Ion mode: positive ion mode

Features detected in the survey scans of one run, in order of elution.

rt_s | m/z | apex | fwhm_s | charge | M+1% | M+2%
830 | 113.967 | 1.9e1 | 9 | - | - | -
831 | 115.965 | 3.3e1 | 21 | - | - | -
831 | 473.339 | 9.1e0 | 4 | - | - | -
831 | 245.879 | 2.1e1 | 7 | - | - | -
831 | 338.345 | 1.0e1 | 5 | - | - | -
832 | 702.517 | 1.1e1 | 4 | - | - | -
832 | 102.093 | 8.1e0 | 5 | - | - | -
832 | 429.319 | 1.5e1 | 4 | - | - | -
832 | 570.454 | 1.1e1 | 4 | - | - | -
832 | 100.962 | 1.1e1 | 5 | - | - | -
833 | 586.548 | 8.5e0 | 4 | - | - | -
833 | 182.966 | 3.4e1 | 10 | - | - | -
833 | 158.960 | 2.1e1 | 13 | - | - | -
833 | 394.346 | 9.1e0 | 4 | - | - | -
834 | 702.550 | 1.3e1 | 4 | - | - | -
834 | 184.985 | 6.0e1 | 12 | - | - | -
834 | 438.384 | 1.1e1 | 5 | - | - | -
834 | 125.966 | 1.0e1 | 8 | - | - | -
834 | 790.598 | 9.1e0 | 4 | - | - | -
834 | 380.325 | 8.1e0 | 5 | - | - | -
835 | 143.959 | 5.8e1 | 6 | - | - | -
835 | 141.975 | 5.6e1 | 7 | - | - | -
835 | 186.986 | 2.8e1 | 4 | - | - | -
835 | 576.552 | 1.1e1 | 3 | - | - | -
836 | 454.436 | 9.1e0 | 4 | - | - | -
836 | 548.516 | 9.1e0 | 6 | - | - | -
836 | 101.967 | 8.7e0 | 8 | - | - | -
836 | 140.994 | 3.6e1 | 4 | - | - | -
836 | 156.993 | 1.0e1 | 6 | - | - | -
837 | 101.070 | 2.2e1 | 7 | - | - | -
837 | 215.896 | 8.1e0 | 4 | - | - | -
837 | 100.013 | 2.5e1 | 28 | - | - | -
838 | 614.496 | 1.8e1 | 3 | - | - | -
838 | 149.024 | 9.5e0 | 5 | - | - | -
838 | 241.889 | 2.9e1 | 9 | - | - | -
839 | 223.989 | 1.9e1 | 3 | - | - | -
839 | 410.345 | 9.1e0 | 5 | - | - | -
839 | 140.997 | 4.1e1 | 29 | - | - | -
839 | 101.073 | 2.5e1 | 13 | - | - | -
839 | 244.887 | 1.1e1 | 5 | - | - | -
839 | 878.641 | 8.1e0 | 7 | - | - | -
840 | 101.507 | 1.4e1 | 19 | - | - | -
840 | 156.987 | 1.6e1 | 5 | - | - | -
840 | 576.534 | 1.0e1 | 3 | - | - | -
840 | 100.956 | 1.0e1 | 8 | - | - | -
841 | 184.988 | 6.6e1 | 8 | 1 | 11 | -
841 | 839.584 | 1.4e1 | 5 | - | - | -
842 | 101.011 | 1.3e1 | 6 | - | - | -
842 | 114.015 | 1.1e1 | 7 | - | - | -
842 | 182.966 | 3.6e1 | 9 | - | - | -
842 | 141.956 | 2.8e1 | 6 | - | - | -
842 | 115.969 | 2.6e1 | 3 | - | - | -
843 | 158.962 | 2.0e1 | 9 | - | - | -
843 | 142.996 | 1.6e1 | 8 | - | - | -
843 | 646.606 | 8.1e0 | 5 | - | - | -
843 | 291.877 | 8.1e0 | 3 | - | - | -
843 | 284.911 | 2.6e1 | 8 | - | - | -
843 | 355.279 | 1.7e1 | 5 | - | - | -
843 | 580.591 | 1.2e1 | 2 | - | - | -
845 | 138.974 | 1.3e1 | 5 | - | - | -
845 | 622.639 | 9.1e0 | 4 | - | - | -
845 | 113.969 | 1.7e1 | 3 | - | - | -
845 | 144.988 | 1.6e1 | 5 | - | - | -
845 | 580.578 | 1.2e1 | 3 | - | - | -
846 | 443.341 | 1.1e1 | 7 | - | - | -
846 | 256.921 | 1.1e1 | 5 | - | - | -
847 | 158.969 | 2.1e1 | 5 | - | - | -
847 | 746.552 | 1.8e1 | 4 | - | - | -
847 | 592.592 | 1.1e1 | 6 | - | - | -
847 | 153.957 | 8.1e0 | 5 | - | - | -
847 | 186.985 | 3.8e1 | 4 | - | - | -
847 | 377.326 | 1.1e1 | 5 | - | - | -
848 | 422.375 | 1.7e1 | 6 | - | - | -
848 | 115.968 | 3.1e1 | 19 | - | - | -
848 | 154.971 | 1.1e1 | 9 | - | - | -
849 | 279.233 | 5.4e1 | 5 | - | - | -
849 | 142.994 | 2.0e1 | 3 | - | - | -
849 | 141.978 | 6.1e1 | 3 | - | - | -
849 | 165.986 | 1.6e1 | 2 | - | - | -
850 | 144.983 | 1.3e1 | 4 | - | - | -
850 | 594.589 | 1.0e1 | 6 | - | - | -
851 | 113.965 | 1.6e1 | 11 | - | - | -
851 | 552.548 | 9.1e0 | 7 | - | - | -
851 | 223.993 | 2.5e1 | 8 | - | - | -
851 | 490.448 | 8.1e0 | 4 | - | - | -
852 | 140.993 | 4.6e1 | 11 | - | - | -
852 | 158.966 | 1.3e1 | 3 | - | - | -
852 | 702.516 | 1.2e1 | 6 | - | - | -
852 | 540.550 | 1.1e1 | 4 | - | - | -
852 | 100.955 | 9.1e0 | 15 | - | - | -
852 | 604.580 | 1.0e1 | 5 | - | - | -
853 | 141.952 | 1.7e1 | 4 | - | - | -
853 | 644.610 | 8.7e0 | 4 | - | - | -
853 | 115.964 | 2.8e1 | 6 | - | - | -
853 | 570.460 | 1.7e1 | 6 | - | - | -
853 | 728.482 | 9.9e0 | 3 | - | - | -
854 | 154.972 | 1.1e1 | 3 | - | - | -
854 | 574.517 | 1.2e1 | 4 | - | - | -
855 | 531.398 | 3.8e1 | 6 | - | - | -
855 | 145.954 | 2.7e1 | 4 | - | - | -
855 | 245.885 | 2.4e1 | 7 | - | - | -
855 | 549.412 | 2.2e1 | 4 | - | - | -
855 | 138.981 | 2.2e1 | 3 | - | - | -
855 | 711.485 | 2.2e1 | 4 | - | - | -
855 | 733.451 | 1.6e1 | 5 | - | - | -
855 | 244.893 | 1.4e1 | 6 | - | - | -
855 | 548.524 | 1.0e1 | 5 | - | - | -
856 | 384.192 | 1.4e1 | 5 | - | - | -
856 | 384.202 | 1.4e1 | 4 | - | - | -
856 | 546.488 | 1.3e1 | 6 | - | - | -
856 | 440.425 | 9.1e0 | 5 | - | - | -
857 | 141.982 | 5.8e1 | 5 | - | - | -
857 | 182.963 | 3.4e1 | 4 | - | - | -
857 | 590.551 | 1.3e1 | 5 | - | - | -
857 | 606.604 | 1.3e1 | 10 | - | - | -
857 | 364.350 | 9.1e0 | 4 | - | - | -
858 | 646.627 | 1.0e1 | 4 | - | - | -
858 | 223.988 | 2.5e1 | 3 | - | - | -
858 | 540.539 | 1.4e1 | 4 | - | - | -
858 | 438.388 | 1.3e1 | 4 | - | - | -
858 | 592.592 | 1.1e1 | 4 | - | - | -
858 | 183.963 | 8.1e0 | 9 | - | - | -
859 | 101.008 | 1.9e1 | 7 | - | - | -
859 | 636.627 | 9.1e0 | 5 | - | - | -
859 | 243.886 | 5.9e1 | 14 | - | - | -
859 | 101.070 | 2.8e1 | 5 | - | - | -
859 | 100.012 | 2.7e1 | 13 | - | - | -
859 | 526.434 | 1.6e1 | 6 | - | - | -
859 | 644.609 | 1.5e1 | 5 | - | - | -
859 | 494.470 | 1.2e1 | 3 | - | - | -
860 | 144.983 | 1.4e1 | 4 | - | - | -
860 | 580.593 | 1.1e1 | 4 | - | - | -
861 | 646.640 | 1.0e1 | 6 | - | - | -
862 | 424.362 | 1.1e1 | 5 | - | - | -
862 | 532.497 | 8.1e0 | 7 | - | - | -
862 | 140.996 | 5.2e1 | 20 | - | - | -
863 | 648.635 | 1.3e1 | 10 | - | - | -
863 | 618.598 | 1.2e1 | 8 | - | - | -
863 | 520.485 | 1.0e1 | 3 | - | - | -
863 | 243.885 | 5.9e1 | 6 | - | - | -
863 | 186.981 | 3.6e1 | 8 | - | - | -
863 | 114.015 | 1.4e1 | 12 | - | - | -
863 | 564.530 | 1.2e1 | 4 | - | - | -
864 | 115.964 | 2.5e1 | 5 | - | - | -
864 | 634.638 | 1.1e1 | 3 | - | - | -
865 | 110.019 | 1.8e1 | 10 | - | - | -
865 | 184.988 | 6.5e1 | 5 | 1 | 11 | -
865 | 494.480 | 1.8e1 | 5 | - | - | -
866 | 142.992 | 2.2e1 | 7 | - | - | -
867 | 644.594 | 1.2e1 | 3 | - | - | -
867 | 399.308 | 1.1e1 | 3 | - | - | -
867 | 156.989 | 1.1e1 | 3 | - | - | -
867 | 141.962 | 3.1e1 | 4 | - | - | -
867 | 113.963 | 1.1e1 | 6 | - | - | -
868 | 646.625 | 1.2e1 | 4 | - | - | -
868 | 551.541 | 8.2e0 | 4 | - | - | -
868 | 406.293 | 8.1e0 | 4 | - | - | -
869 | 182.193 | 1.2e1 | 10 | - | - | -
869 | 630.582 | 8.1e0 | 3 | - | - | -
869 | 567.567 | 9.4e0 | 6 | - | - | -
870 | 223.991 | 2.7e1 | 7 | - | - | -
870 | 622.614 | 1.3e1 | 3 | - | - | -
870 | 538.539 | 1.0e1 | 4 | - | - | -
871 | 495.479 | 8.1e0 | 4 | - | - | -
871 | 285.912 | 8.1e0 | 5 | - | - | -
871 | 536.505 | 1.9e1 | 6 | - | - | -
871 | 158.962 | 1.4e1 | 4 | - | - | -
872 | 506.483 | 1.6e1 | 4 | - | - | -
872 | 244.887 | 1.6e1 | 8 | - | - | -
872 | 644.609 | 1.0e1 | 6 | - | - | -
872 | 186.979 | 3.1e1 | 8 | - | - | -
872 | 552.539 | 2.1e1 | 10 | - | - | -
872 | 101.506 | 1.4e1 | 5 | - | - | -
873 | 241.889 | 2.2e1 | 4 | - | - | -
873 | 100.013 | 2.2e1 | 12 | - | - | -
873 | 650.663 | 1.5e1 | 3 | - | - | -
873 | 508.489 | 1.2e1 | 5 | - | - | -
873 | 438.393 | 1.2e1 | 3 | - | - | -
873 | 182.189 | 1.2e1 | 4 | - | - | -
873 | 556.434 | 1.1e1 | 4 | - | - | -
874 | 541.189 | 2.6e1 | 4 | - | - | -
874 | 110.017 | 2.0e1 | 6 | - | - | -
874 | 662.645 | 1.1e1 | 2 | - | - | -
874 | 687.130 | 9.1e0 | 3 | - | - | -
874 | 554.568 | 1.6e1 | 2 | - | - | -
874 | 530.451 | 1.1e1 | 2 | - | - | -
875 | 594.594 | 1.7e1 | 7 | - | - | -
875 | 100.956 | 1.3e1 | 5 | - | - | -
875 | 101.011 | 1.2e1 | 10 | - | - | -
875 | 102.129 | 1.0e1 | 4 | - | - | -
875 | 598.622 | 8.1e0 | 5 | - | - | -
875 | 115.962 | 2.5e1 | 3 | - | - | -
875 | 466.441 | 2.1e1 | 6 | - | - | -
875 | 639.142 | 1.8e1 | 8 | 1 | 44 | -
875 | 584.481 | 1.3e1 | 4 | - | - | -
876 | 590.563 | 1.6e1 | 14 | - | - | -
876 | 536.185 | 1.4e1 | 7 | - | - | -
876 | 243.885 | 6.4e1 | 8 | - | - | -
876 | 576.534 | 1.5e1 | 3 | - | - | -
876 | 619.603 | 1.2e1 | 3 | - | - | -
877 | 506.261 | 2.0e1 | 7 | - | - | -
877 | 144.984 | 1.9e1 | 7 | - | - | -
877 | 142.989 | 1.9e1 | 6 | - | - | -
877 | 302.987 | 1.3e1 | 3 | - | - | -
877 | 568.567 | 1.3e1 | 5 | - | - | -
877 | 113.961 | 1.0e1 | 6 | - | - | -
877 | 685.108 | 1.5e1 | 3 | - | - | -
877 | 674.650 | 1.1e1 | 5 | - | - | -
877 | 662.668 | 1.0e1 | 4 | - | - | -
878 | 538.536 | 1.7e1 | 4 | - | - | -
878 | 636.651 | 1.5e1 | 5 | - | - | -
878 | 632.609 | 1.3e1 | 3 | - | - | -
878 | 114.012 | 9.1e0 | 9 | - | - | -
878 | 467.268 | 1.8e1 | 4 | - | - | -
878 | 676.656 | 1.2e1 | 5 | - | - | -
878 | 544.498 | 1.1e1 | 3 | - | - | -
879 | 965.533 | 1.4e1 | 6 | - | - | -
879 | 270.099 | 6.4e1 | 9 | - | - | -
879 | 256.916 | 1.8e1 | 7 | - | - | -
879 | 521.238 | 1.2e1 | 3 | - | - | -
879 | 117.960 | 1.2e1 | 7 | - | - | -
879 | 638.655 | 1.1e1 | 7 | - | - | -
879 | 484.258 | 9.8e0 | 2 | - | - | -
880 | 538.542 | 1.8e1 | 4 | - | - | -
880 | 644.617 | 1.1e1 | 5 | - | - | -
880 | 595.607 | 1.1e1 | 3 | - | - | -
880 | 269.100 | 1.1e1 | 3 | - | - | -
880 | 147.950 | 8.1e0 | 5 | - | - | -
880 | 624.650 | 1.4e1 | 6 | - | - | -
880 | 540.580 | 1.0e1 | 3 | - | - | -
881 | 483.272 | 3.0e1 | 11 | - | - | -
881 | 608.620 | 1.4e1 | 3 | - | - | -
881 | 588.554 | 1.1e1 | 4 | - | - | -
881 | 443.339 | 9.1e0 | 6 | - | - | -
881 | 686.126 | 9.1e0 | 4 | - | - | -
881 | 649.649 | 8.1e0 | 3 | - | - | -
881 | 506.476 | 2.3e1 | 6 | - | - | -
881 | 482.452 | 2.2e1 | 7 | - | - | -
881 | 592.573 | 1.9e1 | 8 | - | - | -
881 | 543.182 | 1.4e1 | 4 | - | - | -
881 | 313.903 | 1.1e1 | 3 | - | - | -
881 | 452.426 | 1.1e1 | 4 | - | - | -
881 | 453.764 | 9.1e0 | 5 | - | - | -
882 | 182.964 | 3.0e1 | 10 | - | - | -
882 | 110.018 | 1.9e1 | 13 | - | - | -
882 | 635.623 | 1.3e1 | 4 | - | - | -
882 | 137.969 | 1.1e1 | 3 | - | - | -
882 | 521.507 | 9.1e0 | 3 | - | - | -
882 | 284.920 | 3.3e1 | 3 | - | - | -
882 | 186.981 | 3.2e1 | 6 | - | - | -
882 | 138.978 | 1.5e1 | 5 | - | - | -
882 | 563.550 | 1.0e1 | 6 | - | - | -
882 | 637.612 | 8.1e0 | 5 | - | - | -
883 | 541.185 | 4.7e1 | 8 | 1 | 35 | -
883 | 145.958 | 3.4e1 | 14 | - | - | -
883 | 449.262 | 1.3e1 | 5 | - | - | -
883 | 114.013 | 1.3e1 | 5 | - | - | -
883 | 146.982 | 1.2e1 | 10 | - | - | -
883 | 646.618 | 1.2e1 | 6 | - | - | -
883 | 495.475 | 8.1e0 | 6 | - | - | -
884 | 271.092 | 2.7e1 | 3 | - | - | -
884 | 540.200 | 2.6e1 | 6 | - | - | -
884 | 578.564 | 2.2e1 | 10 | - | - | -
884 | 638.656 | 1.3e1 | 5 | - | - | -
884 | 484.267 | 1.2e1 | 6 | - | - | -
884 | 182.190 | 1.3e1 | 9 | - | - | -
884 | 575.543 | 8.7e0 | 4 | - | - | -
884 | 678.662 | 8.1e0 | 6 | - | - | -
885 | 290.609 | 2.0e1 | 8 | - | - | -
885 | 312.265 | 1.8e1 | 6 | - | - | -
885 | 664.665 | 1.4e1 | 5 | - | - | -
885 | 469.479 | 1.0e1 | 4 | - | - | -
886 | 608.609 | 2.3e1 | 4 | - | - | -
886 | 588.543 | 1.9e1 | 5 | - | - | -
886 | 674.661 | 1.4e1 | 5 | - | - | -
886 | 613.521 | 8.1e0 | 4 | - | - | -
886 | 478.425 | 1.1e1 | 5 | - | - | -
886 | 456.460 | 8.1e0 | 6 | - | - | -
887 | 480.450 | 2.3e1 | 7 | - | - | -
887 | 686.648 | 1.4e1 | 6 | - | - | -
887 | 511.496 | 1.3e1 | 5 | - | - | -
887 | 676.682 | 1.2e1 | 5 | - | - | -
887 | 593.590 | 1.2e1 | 4 | - | - | -
887 | 666.688 | 1.0e1 | 6 | - | - | -
887 | 522.509 | 2.3e1 | 6 | - | - | -
887 | 596.605 | 2.2e1 | 5 | - | - | -
887 | 521.481 | 1.7e1 | 5 | - | - | -
887 | 100.960 | 1.2e1 | 5 | - | - | -
887 | 101.966 | 9.1e0 | 4 | - | - | -
888 | 590.562 | 2.1e1 | 6 | - | - | -
888 | 537.527 | 1.0e1 | 6 | - | - | -
888 | 101.073 | 2.9e1 | 3 | - | - | -
888 | 270.599 | 2.9e1 | 11 | - | - | -
888 | 553.561 | 1.5e1 | 9 | - | - | -
889 | 245.886 | 3.6e1 | 9 | - | - | -
889 | 115.967 | 2.9e1 | 12 | - | - | -
889 | 578.557 | 2.7e1 | 8 | - | - | -
889 | 506.254 | 2.4e1 | 9 | - | - | -
889 | 604.572 | 2.3e1 | 4 | - | - | -
889 | 256.922 | 1.2e1 | 3 | - | - | -
889 | 145.958 | 3.5e1 | 6 | - | - | -
889 | 508.492 | 2.9e1 | 10 | - | - | -
889 | 506.264 | 2.8e1 | 5 | - | - | -
889 | 142.991 | 2.6e1 | 6 | - | - | -
889 | 498.497 | 2.2e1 | 5 | - | - | -
889 | 652.677 | 1.6e1 | 6 | - | - | -
890 | 554.566 | 2.4e1 | 8 | - | - | -
890 | 616.588 | 2.0e1 | 6 | - | - | -
890 | 290.604 | 1.8e1 | 6 | - | - | -
890 | 433.246 | 1.5e1 | 4 | - | - | -
890 | 540.190 | 3.5e1 | 5 | - | - | -
890 | 508.480 | 3.1e1 | 9 | - | - | -
890 | 639.130 | 3.0e1 | 8 | - | - | -
890 | 635.615 | 2.1e1 | 6 | - | - | -
890 | 542.197 | 2.0e1 | 4 | - | - | -
891 | 520.486 | 2.5e1 | 6 | - | - | -
891 | 641.111 | 1.7e1 | 5 | - | - | -
891 | 563.528 | 1.3e1 | 4 | - | - | -
891 | 448.253 | 5.4e1 | 13 | - | - | -
891 | 538.521 | 3.2e1 | 5 | - | - | -
891 | 562.524 | 2.1e1 | 6 | - | - | -
891 | 578.201 | 1.5e1 | 3 | - | - | -
891 | 530.478 | 1.2e1 | 6 | - | - | -
892 | 282.280 | 4.6e1 | 6 | - | - | -
892 | 634.625 | 2.5e1 | 4 | - | - | -
892 | 247.876 | 9.1e0 | 3 | - | - | -
892 | 183.965 | 8.1e0 | 5 | - | - | -
892 | 270.097 | 6.2e1 | 9 | - | - | -
892 | 142.996 | 2.7e1 | 4 | - | - | -
892 | 241.887 | 2.1e1 | 9 | - | - | -
892 | 453.789 | 1.4e1 | 5 | - | - | -
892 | 583.608 | 1.4e1 | 6 | - | - | -
893 | 141.982 | 6.3e1 | 6 | - | - | -
893 | 282.274 | 2.9e1 | 4 | - | - | -
893 | 144.982 | 2.8e1 | 3 | - | - | -
893 | 526.539 | 2.0e1 | 3 | - | - | -
893 | 574.528 | 1.8e1 | 8 | - | - | -
893 | 605.591 | 1.5e1 | 10 | - | - | -
893 | 453.780 | 1.3e1 | 4 | - | - | -
894 | 182.968 | 3.8e1 | 5 | - | - | -
894 | 522.501 | 2.7e1 | 7 | - | - | -
894 | 636.636 | 2.3e1 | 6 | - | - | -
894 | 487.353 | 1.0e1 | 4 | - | - | -
894 | 577.547 | 9.1e0 | 5 | - | - | -
895 | 608.610 | 3.8e1 | 4 | - | - | -
895 | 507.277 | 3.1e1 | 2 | - | - | -
895 | 483.278 | 3.0e1 | 6 | - | - | -
895 | 550.529 | 2.7e1 | 5 | - | - | -
895 | 588.550 | 2.4e1 | 8 | - | - | -
895 | 650.664 | 1.7e1 | 10 | - | - | -
895 | 534.495 | 2.8e1 | 6 | - | - | -
895 | 687.128 | 1.6e1 | 5 | - | - | -
895 | 579.554 | 1.6e1 | 4 | - | - | -
896 | 510.503 | 3.2e1 | 9 | - | - | -
896 | 552.542 | 2.6e1 | 11 | - | - | -
896 | 560.524 | 2.2e1 | 6 | - | - | -
896 | 466.442 | 2.1e1 | 7 | - | - | -
896 | 618.586 | 2.0e1 | 4 | - | - | -
896 | 413.284 | 1.5e1 | 2 | - | - | -
896 | 102.133 | 1.0e1 | 6 | - | - | -
896 | 494.466 | 3.0e1 | 12 | - | - | -
896 | 639.118 | 2.8e1 | 4 | - | - | -
896 | 602.567 | 1.8e1 | 6 | - | - | -
896 | 478.436 | 1.4e1 | 4 | - | - | -
896 | 111.883 | 8.1e0 | 5 | - | - | -
897 | 506.467 | 2.6e1 | 4 | - | - | -
897 | 620.602 | 2.6e1 | 11 | - | - | -
897 | 482.473 | 2.0e1 | 9 | - | - | -
897 | 593.569 | 1.4e1 | 5 | - | - | -
897 | 147.951 | 8.1e0 | 6 | - | - | -
897 | 182.965 | 4.7e1 | 8 | - | - | -
897 | 540.551 | 3.8e1 | 3 | - | - | -
897 | 512.530 | 2.4e1 | 7 | - | - | -
897 | 113.515 | 1.3e1 | 4 | - | - | -
897 | 103.960 | 9.1e0 | 4 | - | - | -
897 | 188.980 | 9.1e0 | 4 | - | - | -
898 | 223.991 | 3.2e1 | 6 | - | - | -
898 | 433.236 | 1.8e1 | 5 | - | - | -
898 | 380.341 | 1.7e1 | 4 | - | - | -
898 | 544.492 | 1.5e1 | 5 | - | - | -
898 | 608.617 | 3.5e1 | 7 | - | - | -
898 | 286.911 | 2.5e1 | 9 | - | - | -
899 | 467.276 | 3.6e1 | 7 | - | - | -
899 | 534.509 | 2.9e1 | 5 | - | - | -
899 | 592.581 | 2.9e1 | 10 | - | - | -
899 | 554.560 | 2.8e1 | 6 | - | - | -
899 | 101.505 | 2.4e1 | 6 | - | - | -
899 | 630.586 | 2.2e1 | 5 | - | - | -
899 | 509.486 | 2.1e1 | 6 | - | - | -
899 | 511.508 | 1.5e1 | 4 | - | - | -
899 | 715.206 | 1.3e1 | 4 | - | - | -
899 | 480.450 | 2.1e1 | 4 | - | - | -
899 | 674.642 | 1.9e1 | 6 | - | - | -
899 | 509.504 | 1.6e1 | 8 | - | - | -
900 | 270.094 | 3.8e1 | 8 | - | - | -
900 | 542.456 | 1.4e1 | 3 | - | - | -
900 | 537.187 | 1.4e1 | 7 | 1 | 51 | -
900 | 284.912 | 4.8e1 | 16 | - | - | -
900 | 550.535 | 3.5e1 | 4 | - | - | -
900 | 102.506 | 1.1e1 | 5 | - | - | -
